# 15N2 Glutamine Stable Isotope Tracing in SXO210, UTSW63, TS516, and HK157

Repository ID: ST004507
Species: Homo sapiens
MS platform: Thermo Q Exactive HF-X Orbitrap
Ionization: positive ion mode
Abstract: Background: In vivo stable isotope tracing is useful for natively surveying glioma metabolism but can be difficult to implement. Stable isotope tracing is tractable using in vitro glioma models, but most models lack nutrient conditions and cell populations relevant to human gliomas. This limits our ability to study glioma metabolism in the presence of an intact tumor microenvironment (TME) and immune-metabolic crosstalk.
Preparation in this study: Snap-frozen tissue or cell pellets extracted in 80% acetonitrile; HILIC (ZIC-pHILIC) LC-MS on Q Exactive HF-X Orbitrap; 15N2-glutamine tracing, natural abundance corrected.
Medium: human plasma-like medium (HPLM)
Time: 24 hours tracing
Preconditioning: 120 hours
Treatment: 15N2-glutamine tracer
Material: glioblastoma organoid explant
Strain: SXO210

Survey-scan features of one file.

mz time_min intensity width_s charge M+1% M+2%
422.325 1.87 9.7e6 26 - - -
428.386 1.87 3.6e6 23 - - -
705.588 1.87 1.9e6 18 - - -
400.354 1.89 1.9e6 23 - - -
425.344 1.91 8.7e6 28 - - -
400.357 1.91 1.9e6 22 - - -
423.329 1.93 2.7e6 25 - - -
160.042 1.95 8.4e6 8 1 5 -
335.105 1.95 7.6e6 10 1 17 -
544.337 1.95 3.9e6 29 - - -
400.341 1.97 2.4e8 28 1 22 2
151.096 1.97 4.6e6 9 - - -
176.070 1.97 3.4e6 10 - - -
412.340 1.97 2.1e6 28 - - -
415.210 1.99 5.0e6 11 - - -
168.122 1.99 2.7e6 9 - - -
432.236 2.01 1.7e6 12 - - -
398.326 2.02 9.2e7 24 1 20 -
522.353 2.02 1.5e7 29 1 25 -
396.310 2.02 4.2e6 25 1 28 -
386.325 2.02 3.2e6 24 1 33 -
546.353 2.02 1.7e6 32 - - -
520.338 2.04 3.6e6 26 - - -
86.096 2.04 3.2e6 10 - - -
144.982 2.04 2.6e6 10 - - -
807.570 2.04 2.1e6 14 - - -
146.980 2.04 1.6e6 9 - - -
525.373 2.06 3.7e6 28 1 24 -
508.374 2.06 1.9e6 37 - - -
360.200 2.08 2.2e6 19 1 19 -
394.294 2.10 3.4e6 20 1 23 -
754.571 2.12 1.8e6 20 - - -
524.369 2.14 1.4e7 27 - - -
470.382 2.14 5.3e6 20 - - -
372.310 2.19 8.8e7 19 1 18 2
226.179 2.19 5.6e6 9 1 10 -
471.385 2.19 1.6e6 19 - - -
370.294 2.21 6.7e7 16 1 19 -
368.278 2.21 3.7e6 12 - - -
468.367 2.21 2.6e6 19 1 30 -
466.351 2.23 4.7e6 15 1 35 -
244.190 2.23 3.7e6 8 1 20 -
123.055 2.25 7.8e7 5 - - -
496.338 2.25 5.6e7 16 1 21 3
124.087 2.25 6.0e6 10 1 6 -
502.290 2.25 1.7e6 16 1 42 -
442.351 2.27 2.8e7 11 1 25 -
444.367 2.27 2.0e7 12 1 22 5
393.172 2.27 1.8e7 25 1 17 -
344.278 2.27 1.5e7 9 1 17 -
214.252 2.27 7.7e6 11 1 15 -
466.327 2.27 4.6e6 15 1 27 -
482.322 2.27 3.8e6 14 1 26 -
440.335 2.27 2.9e6 11 1 33 -
472.398 2.27 2.4e6 23 - - -
494.322 2.27 2.2e6 16 1 37 -
464.335 2.27 1.7e6 12 - - -
416.335 2.29 1.7e7 9 1 20 -
125.071 2.29 3.1e6 6 - - -
438.320 2.29 2.6e6 9 1 20 -
221.169 2.29 1.7e6 14 - - -
123.055 2.31 8.5e8 8 1 6 -
414.320 2.31 8.0e6 10 1 26 -
225.195 2.31 2.1e6 12 - - -
119.060 2.31 2.1e6 6 - - -
80.049 2.33 4.7e6 7 - - -
368.424 2.33 3.4e6 12 1 26 -
124.052 2.33 3.2e6 7 - - -
605.548 2.33 1.7e6 27 - - -
629.548 2.33 1.7e6 10 1 40 -
360.361 2.35 2.0e7 12 1 25 3
123.052 2.35 6.8e6 6 - - -
814.557 2.35 4.9e6 32 1 49 17
123.058 2.35 3.6e6 14 - - -
91.054 2.35 2.9e6 6 - - -
388.304 2.35 2.5e6 23 - - -
838.557 2.35 2.3e6 30 1 54 -
123.059 2.35 2.2e6 8 - - -
332.330 2.38 8.1e8 16 1 25 2
123.056 2.38 6.7e6 6 - - -
790.556 2.38 4.8e6 43 - - -
240.268 2.38 4.3e6 16 - - -
247.166 2.38 2.8e6 18 - - -
83.081 2.38 2.0e6 15 - - -
840.573 2.38 1.8e6 38 1 64 -
812.541 2.40 2.3e6 24 1 60 -
836.541 2.42 4.3e6 35 1 51 -
332.316 2.42 2.4e6 12 - - -
332.442 2.44 2.4e6 17 - - -
330.315 2.44 1.7e6 25 - - -
332.220 2.46 1.9e6 13 1 23 -
225.197 2.48 1.8e6 14 - - -
91.054 2.52 8.0e6 31 1 6 -
150.112 2.52 3.4e6 58 - - -
304.328 2.52 1.6e6 14 - - -
304.310 2.53 9.5e6 25 1 22 -
304.307 2.53 7.6e6 23 1 27 -
304.397 2.53 3.7e6 14 1 22 -
304.315 2.53 2.2e6 18 - - -
304.199 2.55 3.7e6 16 1 22 -
123.055 2.57 1.0e8 9 - - -
304.289 2.57 5.9e6 9 - - -
284.330 2.57 2.1e6 32 - - -
791.560 2.57 2.0e6 32 - - -
304.281 2.57 1.7e6 14 - - -
305.313 2.59 1.7e6 18 - - -
304.299 2.61 1.0e9 30 1 23 1
212.236 2.65 7.6e6 28 1 17 -
130.086 2.67 2.0e7 20 - - -
148.097 2.71 3.3e7 18 1 4 -
304.202 2.71 3.3e6 9 - - -
76.074 2.71 2.5e6 33 - - -
302.283 2.72 3.0e6 31 1 28 -
304.289 2.74 6.4e6 17 - - -
86.096 2.78 3.1e6 6 - - -
304.399 2.78 3.0e6 30 - - -
304.291 2.93 3.0e6 18 - - -
124.087 3.07 3.9e6 6 - - -
91.054 3.07 2.9e6 9 - - -
230.139 3.07 1.7e6 98 - - -
171.112 3.08 1.9e6 55 1 10 -
202.179 3.16 2.1e6 56 1 18 -
134.081 3.16 1.9e6 16 - - -
168.065 3.16 1.9e6 14 - - -
123.055 3.18 7.7e7 15 - - -
212.095 3.18 3.0e7 81 - - -
150.112 3.18 5.7e6 38 - - -
148.096 3.18 5.0e6 11 - - -
88.075 3.18 3.3e6 87 - - -
123.055 3.22 7.4e7 7 - - -
124.087 3.29 5.5e6 28 1 6 -
304.290 3.29 1.7e6 17 - - -
270.314 3.35 4.6e6 50 1 18 -
227.116 3.35 1.6e6 16 - - -
227.123 3.39 2.1e8 27 2 29 -
348.325 3.39 1.3e7 35 1 18 -
125.071 3.39 1.9e6 34 - - -
453.239 3.41 8.2e7 24 1 21 3
250.092 3.41 3.4e6 17 1 11 -
247.166 3.46 2.7e6 22 - - -
302.195 3.48 1.8e7 11 1 11 -
148.096 3.48 7.9e6 13 - - -
171.148 3.77 1.9e6 42 1 11 -
239.175 3.77 1.8e6 12 1 10 -
320.294 3.85 9.5e6 32 1 14 1
118.086 3.92 5.3e6 21 - - -
260.185 3.92 2.4e6 16 1 9 -
150.112 3.94 1.2e7 16 - - -
118.086 4.00 5.8e6 3 - - -
83.060 4.00 4.7e6 88 - - -
88.076 4.04 1.8e6 14 - - -
118.086 4.06 5.7e6 5 - - -
118.122 4.08 1.1e7 17 1 3 -
164.091 4.15 3.4e6 13 1 4 -
118.086 4.19 6.8e6 9 - - -
95.060 4.21 1.9e6 32 - - -
246.170 4.29 1.4e7 14 1 7 -
134.117 4.29 2.5e6 3 - - -
304.211 4.29 2.3e6 13 1 11 -
134.117 4.39 3.8e7 7 - - -
150.112 4.39 8.9e6 10 - - -
118.086 4.39 7.9e6 14 - - -
86.096 4.39 6.0e6 5 1 4 -
83.060 4.39 4.6e6 15 - - -
124.087 4.39 2.5e6 41 - - -
134.117 4.43 5.3e7 5 1 7 -
118.086 4.45 7.7e6 5 - - -
86.096 4.45 7.0e6 6 1 4 -
134.117 4.46 6.1e7 7 1 0 -
150.112 4.46 8.9e6 12 - - -
244.154 4.46 5.4e6 10 1 9 -
83.060 4.46 4.4e6 7 - - -
136.062 4.48 1.9e7 12 1 2 -
268.103 4.52 2.4e7 10 1 7 -
114.066 4.54 1.0e7 3 - - -
171.112 4.54 2.4e6 46 - - -
95.060 4.56 2.3e6 13 - - -
460.216 4.56 2.2e6 8 1 20 3
114.066 4.64 1.5e8 9 1 0 -
232.154 4.64 2.6e7 9 1 6 1
150.112 4.64 8.4e6 14 - - -
316.174 4.64 3.4e6 10 1 13 -
227.124 4.66 8.1e6 7 1 4 -
115.069 4.66 6.2e6 9 1 2 -
114.066 4.68 1.7e8 5 1 0 -
118.086 4.70 1.1e7 9 - - -
139.050 4.73 3.3e6 9 1 2 -
121.039 4.75 3.2e6 8 1 4 -
118.086 4.77 1.2e7 8 - - -
171.112 4.79 4.3e6 46 - - -
95.060 4.79 2.9e6 15 - - -
88.076 4.85 1.6e6 8 - - -
171.149 4.89 1.6e6 79 - - -
276.180 4.91 5.9e6 10 - - -
83.060 4.95 4.3e6 6 - - -
118.086 4.97 1.3e7 16 - - -
132.102 4.97 3.1e6 8 - - -
137.016 5.01 2.5e6 14 - - -
130.159 5.02 1.1e7 16 1 6 -
88.075 5.02 2.2e6 18 - - -
